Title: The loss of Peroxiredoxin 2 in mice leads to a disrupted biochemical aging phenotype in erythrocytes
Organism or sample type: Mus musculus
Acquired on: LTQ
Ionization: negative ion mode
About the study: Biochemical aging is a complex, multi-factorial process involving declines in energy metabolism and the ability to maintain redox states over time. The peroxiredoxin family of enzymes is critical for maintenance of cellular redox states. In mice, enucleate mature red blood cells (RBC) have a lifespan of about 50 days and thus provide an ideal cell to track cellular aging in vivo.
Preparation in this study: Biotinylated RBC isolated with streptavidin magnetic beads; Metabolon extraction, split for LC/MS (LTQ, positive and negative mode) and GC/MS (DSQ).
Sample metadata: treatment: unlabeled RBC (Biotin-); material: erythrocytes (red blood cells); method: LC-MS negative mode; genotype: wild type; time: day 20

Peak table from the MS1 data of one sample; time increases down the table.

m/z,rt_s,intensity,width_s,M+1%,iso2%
418.1,211,2.1e3,4,-,-
420.8,211,1.3e3,3,-,-
488.8,211,1.8e3,4,-,-
500.8,211,1.4e3,4,-,-
587.0,211,1.4e3,5,-,-
310.5,211,1.3e3,6,-,-
470.6,211,1.3e3,4,-,-
546.4,211,1.3e3,1,-,-
228.3,212,5.6e3,2,-,-
313.4,212,3.0e3,4,-,-
441.3,212,3.6e3,3,39,-
250.3,212,3.0e3,9,-,-
329.5,212,2.2e3,4,-,-
386.7,212,1.8e3,17,-,-
408.6,212,1.4e3,4,-,-
122.4,213,1.5e4,10,-,-
518.2,213,1.5e3,10,-,-
202.2,213,4.4e3,3,-,-
350.7,213,2.6e3,14,-,-
338.4,213,2.5e3,6,-,-
476.0,213,2.1e3,4,-,-
265.2,213,1.9e3,7,-,-
378.4,213,1.7e3,2,-,-
345.2,213,1.7e3,3,-,-
511.7,213,1.4e3,9,-,-
365.2,214,2.4e3,5,-,-
367.3,214,2.2e3,3,-,-
384.3,214,1.7e3,3,-,-
398.6,214,1.3e3,7,-,-
221.1,215,3.9e3,2,-,-
331.2,215,1.9e3,8,-,-
496.3,215,1.7e3,5,-,-
477.9,215,1.5e3,5,-,-
462.2,215,1.4e3,4,-,-
288.9,216,1.7e3,5,-,-
468.9,216,7.1e3,4,-,-
469.3,216,3.6e3,3,50,-
401.0,216,2.6e3,4,-,-
412.8,216,1.8e3,9,-,-
456.2,216,1.7e3,4,-,-
242.1,217,4.2e3,2,-,-
304.2,217,2.0e3,6,-,-
506.4,217,1.7e3,5,-,-
524.3,217,1.6e3,5,-,-
558.3,217,1.4e3,4,-,-
460.4,217,1.3e3,4,-,-
513.0,217,4.2e3,1,26,-
327.2,217,2.7e3,14,-,-
372.4,217,2.2e3,4,-,-
541.3,217,1.6e3,7,-,-
361.0,217,1.4e3,2,-,-
678.4,218,1.3e3,4,-,-
224.2,218,3.5e3,3,-,-
498.0,218,1.7e3,3,-,-
445.1,218,1.5e3,6,-,-
333.6,219,2.8e3,10,-,-
272.3,219,2.3e3,4,-,-
433.5,219,1.9e3,2,-,-
338.8,219,1.9e3,5,-,-
434.5,219,1.8e3,4,-,-
373.5,219,1.6e3,10,-,-
482.8,219,1.5e3,2,-,-
516.2,219,1.5e3,3,-,-
452.7,219,1.4e3,3,-,-
144.3,219,1.0e4,20,-,-
326.3,219,2.4e3,9,-,-
418.2,219,2.4e3,5,-,-
400.0,219,1.4e3,10,-,-
482.0,219,1.4e3,5,-,-
325.2,220,5.3e3,3,-,-
366.8,220,1.9e3,6,-,-
400.8,220,2.8e3,6,39,-
399.5,220,2.0e3,5,-,-
366.4,220,1.9e3,9,-,-
523.7,220,1.6e3,4,-,-
315.1,220,1.4e3,3,-,-
288.7,220,1.4e3,4,-,-
493.9,221,2.4e3,2,-,-
342.4,221,1.9e3,5,-,-
386.2,221,1.6e3,6,-,-
332.6,221,1.5e3,11,-,-
564.2,221,1.4e3,8,-,-
561.3,221,1.4e3,4,-,-
328.7,221,3.8e3,8,-,-
350.4,221,2.4e3,1,-,-
338.4,221,2.2e3,20,-,-
308.6,221,2.0e3,6,-,-
314.7,221,1.9e3,2,-,-
378.5,221,1.8e3,4,-,-
268.2,221,1.5e3,18,-,-
530.4,221,1.5e3,3,-,-
411.1,221,1.4e3,3,-,-
367.4,221,1.4e3,9,-,-
344.2,222,2.1e3,5,-,-
418.9,222,1.6e3,3,-,-
384.7,222,1.6e3,7,-,-
441.7,222,1.5e3,5,-,-
236.1,222,1.5e3,3,-,-
502.5,222,1.4e3,9,-,-
402.7,222,1.4e3,6,-,-
